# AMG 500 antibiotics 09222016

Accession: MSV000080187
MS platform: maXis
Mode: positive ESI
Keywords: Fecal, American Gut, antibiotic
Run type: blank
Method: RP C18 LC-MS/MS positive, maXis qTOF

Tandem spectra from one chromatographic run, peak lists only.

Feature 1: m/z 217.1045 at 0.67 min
217.1046 (100), 174.9498 (11), 144.0474 (11), 141.9755 (7), 100.9329 (10)

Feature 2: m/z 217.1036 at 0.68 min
217.1044 (100), 212.2167 (8), 193.9569 (11), 188.9734 (5), 180.9978 (7), 151.9394 (9), 145.9654 (9), 133.9278 (8), 116.9714 (6), 74.9772 (12)

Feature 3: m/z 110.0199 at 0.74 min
105.0121 (25), 100.0454 (9), 96.0094 (85), 95.0072 (26), 87.0032 (100)

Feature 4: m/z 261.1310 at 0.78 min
259.1131 (66), 254.9613 (66), 243.9223 (51), 220.8935 (100), 183.0077 (70), 179.0153 (60), 129.0567 (72), 97.9868 (47)

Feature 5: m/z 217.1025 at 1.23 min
217.1046 (100), 194.9427 (5), 193.9688 (4), 190.9960 (6), 174.9805 (6), 169.9479 (11), 156.9649 (7), 151.9414 (6), 135.0600 (8), 134.9567 (7), 134.0154 (5), 133.9272 (4), 131.9427 (5), 120.0878 (6)

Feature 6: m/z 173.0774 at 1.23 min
173.0789 (100), 149.9401 (32), 143.9977 (12), 131.9995 (27), 125.9865 (16), 112.9581 (11), 102.9644 (5), 97.0222 (27), 84.9594 (47)

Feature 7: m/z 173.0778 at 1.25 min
173.0788 (100), 167.9497 (9), 162.0067 (15), 159.9937 (14), 150.0116 (42), 149.9612 (14), 149.9402 (33), 148.9764 (15), 143.9763 (12), 131.9268 (12), 130.9659 (10), 102.9693 (18), 90.9013 (5), 84.9605 (15)

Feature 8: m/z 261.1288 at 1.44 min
261.1294 (100), 254.9489 (10), 238.9446 (10), 237.9454 (10), 234.9554 (4), 230.0454 (11), 221.9723 (10), 213.9765 (6), 205.0350 (10), 182.1246 (10), 169.9261 (11), 131.9765 (7), 121.0996 (10), 112.8923 (7)

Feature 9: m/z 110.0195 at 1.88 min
96.0088 (100), 95.0108 (11)

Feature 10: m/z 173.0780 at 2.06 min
173.0776 (100), 167.9482 (20), 163.9599 (14), 159.9694 (11), 155.9729 (20), 150.9749 (12), 150.0159 (23), 149.9532 (8), 149.9407 (8), 145.9854 (14), 142.1695 (10), 132.9636 (13), 131.9294 (21), 131.0504 (18), 131.0343 (12), 130.9654 (6), 125.9646 (12), 121.0283 (10), 113.9384 (9), 84.9597 (13)

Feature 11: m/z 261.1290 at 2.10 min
261.1264 (100), 254.9537 (6), 244.9004 (10), 223.0064 (4), 215.0179 (10), 184.8827 (16), 138.1004 (11)

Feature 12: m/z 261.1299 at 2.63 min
261.1317 (100), 259.1107 (19), 255.9183 (4), 254.0178 (3), 214.9352 (4), 170.9359 (5), 134.0124 (5)

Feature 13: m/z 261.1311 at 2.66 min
261.1272 (100), 259.0880 (4), 258.7604 (5), 244.1724 (5), 237.9412 (10), 219.0522 (8), 215.0015 (9), 208.8820 (5), 199.1675 (7), 152.9319 (8), 143.0444 (6), 139.0383 (5), 136.9815 (8), 84.9563 (6)

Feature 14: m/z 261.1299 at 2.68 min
261.1316 (100), 259.1110 (14), 121.0329 (10), 117.9859 (8), 83.9293 (6)

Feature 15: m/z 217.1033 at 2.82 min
217.1050 (100), 192.9971 (6), 181.1632 (3), 180.0266 (3), 174.9513 (5), 170.9853 (6), 169.9465 (5), 133.9258 (6), 129.0545 (7), 97.0648 (5)

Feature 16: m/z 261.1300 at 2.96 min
261.1308 (100), 239.0784 (6), 229.0366 (14), 198.1846 (8), 191.9114 (10), 113.9603 (6)

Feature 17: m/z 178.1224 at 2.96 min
178.1195 (100), 172.9486 (18), 159.1132 (24), 128.9471 (11), 124.9735 (21), 94.0679 (16), 91.0520 (12)

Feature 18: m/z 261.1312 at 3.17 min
261.1316 (100), 259.1102 (21), 258.9406 (7), 254.9586 (4), 250.0393 (9), 246.0736 (7), 174.8993 (9), 166.9599 (10), 141.1004 (14)

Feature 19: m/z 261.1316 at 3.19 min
261.1296 (100), 242.9180 (8), 237.1263 (11), 232.8936 (7), 231.9934 (5), 213.9611 (6), 167.1011 (4), 120.9870 (7)

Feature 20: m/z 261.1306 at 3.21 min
261.1299 (100), 243.9257 (24), 224.9462 (21), 189.0873 (10)

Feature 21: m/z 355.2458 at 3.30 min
355.2424 (100), 353.2870 (4), 353.2223 (12), 350.8260 (3), 337.0838 (8), 332.3054 (5), 289.8880 (8), 239.2306 (4), 235.2406 (7), 235.1150 (5), 221.1066 (4), 211.9238 (6), 193.9240 (6), 155.0241 (7), 151.1412 (7)

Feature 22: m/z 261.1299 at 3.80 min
261.1302 (100), 215.9721 (12), 203.1487 (8), 166.0154 (8), 164.9274 (6)

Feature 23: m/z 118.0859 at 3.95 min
118.0843 (100), 112.9527 (13), 76.9302 (5)

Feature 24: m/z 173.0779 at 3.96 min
173.0773 (100), 155.9683 (14), 151.9367 (11), 150.0125 (27), 143.9715 (14), 132.9375 (17), 132.0051 (10), 131.9475 (17), 84.9578 (13)

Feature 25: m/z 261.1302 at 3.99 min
261.1337 (100), 254.9462 (11), 220.8882 (11), 216.9693 (9), 133.0874 (11)

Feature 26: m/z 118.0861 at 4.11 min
118.0878 (100), 88.0033 (17), 76.9306 (7)

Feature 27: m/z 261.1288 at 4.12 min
261.1293 (100), 259.1062 (4), 242.8915 (6), 234.9388 (6), 190.9544 (5), 164.9178 (9), 161.9673 (7), 156.0576 (6), 140.9594 (6), 135.9652 (8), 86.0958 (10)

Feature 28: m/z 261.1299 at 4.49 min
261.1318 (100), 259.2767 (9), 259.1188 (19), 255.9090 (10), 243.1372 (7), 238.0211 (8), 235.8876 (7), 217.0117 (3), 137.0794 (7)

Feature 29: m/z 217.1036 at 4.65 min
217.1029 (100), 215.0835 (4), 151.9359 (7), 92.9478 (9), 87.0461 (12)

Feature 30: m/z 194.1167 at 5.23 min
194.1148 (100), 180.0900 (21), 179.2045 (6), 135.0457 (26), 107.0503 (29), 89.0576 (22)

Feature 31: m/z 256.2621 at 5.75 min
256.2653 (100), 89.0758 (11), 81.0693 (12)

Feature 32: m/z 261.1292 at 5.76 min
261.1299 (100), 259.1103 (8), 242.1754 (3), 238.8834 (7)

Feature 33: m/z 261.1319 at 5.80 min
261.1303 (100), 246.2565 (6), 107.0480 (14)

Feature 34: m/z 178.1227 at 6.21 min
178.1201 (100), 159.9463 (10), 150.8165 (7), 149.0912 (7), 142.9810 (8)

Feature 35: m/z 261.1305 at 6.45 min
261.1287 (100), 257.2162 (6), 145.0627 (8)

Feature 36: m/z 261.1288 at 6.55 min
261.1280 (100), 158.0671 (13)

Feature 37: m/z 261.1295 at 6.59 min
261.1294 (100), 259.1153 (13), 233.8302 (17)

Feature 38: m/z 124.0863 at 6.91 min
124.0882 (100), 123.0915 (26)

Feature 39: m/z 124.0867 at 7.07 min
124.0869 (100), 123.0899 (12)

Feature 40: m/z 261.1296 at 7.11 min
261.1296 (100), 229.1495 (9), 220.1716 (7), 88.0274 (11)

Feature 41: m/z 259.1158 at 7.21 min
259.1159 (100), 230.2406 (4), 160.0881 (15)

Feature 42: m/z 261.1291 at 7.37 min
261.1286 (100), 245.1904 (12), 189.0898 (15)

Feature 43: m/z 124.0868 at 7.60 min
124.0864 (100), 123.0885 (20), 122.9837 (12)

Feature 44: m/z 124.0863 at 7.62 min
124.0874 (100), 124.0346 (3), 123.0878 (15), 123.0422 (4)

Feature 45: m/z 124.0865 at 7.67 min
124.0847 (100), 123.1150 (16), 123.0894 (16)

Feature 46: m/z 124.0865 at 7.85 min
124.0853 (100), 83.0578 (7)

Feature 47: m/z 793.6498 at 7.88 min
793.6511 (100), 791.5658 (1), 790.8235 (1), 665.9448 (1), 509.3866 (1), 385.1209 (1), 331.2241 (1), 312.3010 (2), 311.2946 (2), 219.2096 (1), 211.1483 (1), 202.1676 (1), 184.0732 (1), 176.8416 (1), 159.1174 (1), 124.0289 (1), 121.0215 (1), 117.0894 (1), 109.0890 (1), 87.0422 (1)

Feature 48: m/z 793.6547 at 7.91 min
793.6528 (100), 790.6971 (1), 703.4889 (1), 551.3897 (1), 509.3806 (1), 492.9667 (1), 481.3426 (1), 348.2536 (1), 339.3277 (1), 333.2367 (1), 312.2924 (1), 311.2940 (4), 311.1036 (1), 286.8091 (1), 264.1870 (1), 197.0859 (1), 179.1452 (1), 175.1340 (2), 145.1256 (1), 117.0896 (4), 87.0437 (1), 81.0286 (1)

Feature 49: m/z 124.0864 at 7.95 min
124.0868 (100), 124.0396 (11), 123.0930 (48)

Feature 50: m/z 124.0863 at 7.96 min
124.0860 (100), 83.0612 (13)

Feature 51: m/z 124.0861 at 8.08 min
124.0850 (100), 83.0601 (11)

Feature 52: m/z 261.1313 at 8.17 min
261.1308 (100), 259.1146 (15), 238.8865 (11), 199.1910 (10), 197.1884 (11), 171.0967 (5), 164.0859 (12), 152.0795 (12), 113.0580 (9)

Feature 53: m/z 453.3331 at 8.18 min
453.3302 (84), 451.2106 (8), 437.4201 (6), 410.3045 (5), 405.3533 (5), 387.3954 (5), 356.2813 (5), 297.2108 (7), 268.3045 (7), 257.2405 (5), 254.1835 (5), 241.0676 (4), 205.0486 (9), 188.0434 (18), 187.0374 (100), 184.1380 (8), 167.0815 (5), 135.1200 (6), 111.0402 (5), 101.0062 (6), 90.0543 (6), 84.9758 (5)

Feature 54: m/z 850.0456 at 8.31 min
850.0505 (9), 809.0051 (16), 808.0016 (100), 676.9724 (7), 675.9797 (14), 655.9743 (6), 563.9610 (5), 451.9600 (7), 421.2405 (4), 391.9484 (5), 337.9476 (5), 299.9252 (6), 297.1035 (4), 248.9164 (10), 245.9362 (28), 243.1568 (4), 183.9506 (7), 175.9858 (13), 175.1308 (6), 124.9974 (6), 101.0744 (5), 87.0422 (8)

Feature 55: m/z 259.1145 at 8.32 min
259.1145 (100), 257.2630 (5), 171.1208 (12)

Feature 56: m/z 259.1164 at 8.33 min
259.1160 (100), 257.2716 (8), 213.0515 (5)

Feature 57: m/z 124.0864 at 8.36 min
124.0859 (100), 123.0919 (12), 123.0601 (5)

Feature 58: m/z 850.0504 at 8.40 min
850.0602 (6), 847.6957 (7), 846.7173 (6), 808.9926 (16), 807.9981 (100), 675.9788 (9), 563.9732 (4), 523.9490 (4), 357.9036 (4), 283.2625 (5), 248.9139 (5), 245.9418 (9), 233.1750 (5), 225.9343 (5), 140.0312 (5), 115.1123 (5), 87.0464 (5)

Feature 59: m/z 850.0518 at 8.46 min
809.0426 (7), 808.9893 (15), 808.0013 (100), 693.9823 (6), 676.9953 (6), 675.9811 (11), 655.9766 (8), 543.9712 (6), 320.9157 (5), 315.9470 (5), 311.2921 (5), 283.2613 (7), 247.9301 (6), 246.9241 (9), 245.9357 (7), 236.1646 (5), 234.9651 (5), 227.9270 (6), 210.9190 (6), 151.0771 (7), 97.0649 (5), 87.0426 (7)

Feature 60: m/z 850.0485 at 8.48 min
850.0485 (11), 847.7307 (5), 847.6917 (5), 809.0107 (10), 808.0032 (100), 675.9713 (9), 635.9659 (4), 451.9506 (5), 319.9337 (4), 254.9701 (6), 246.9236 (5), 245.9372 (13), 225.9300 (4), 175.9878 (4), 175.1331 (5), 117.0903 (10)
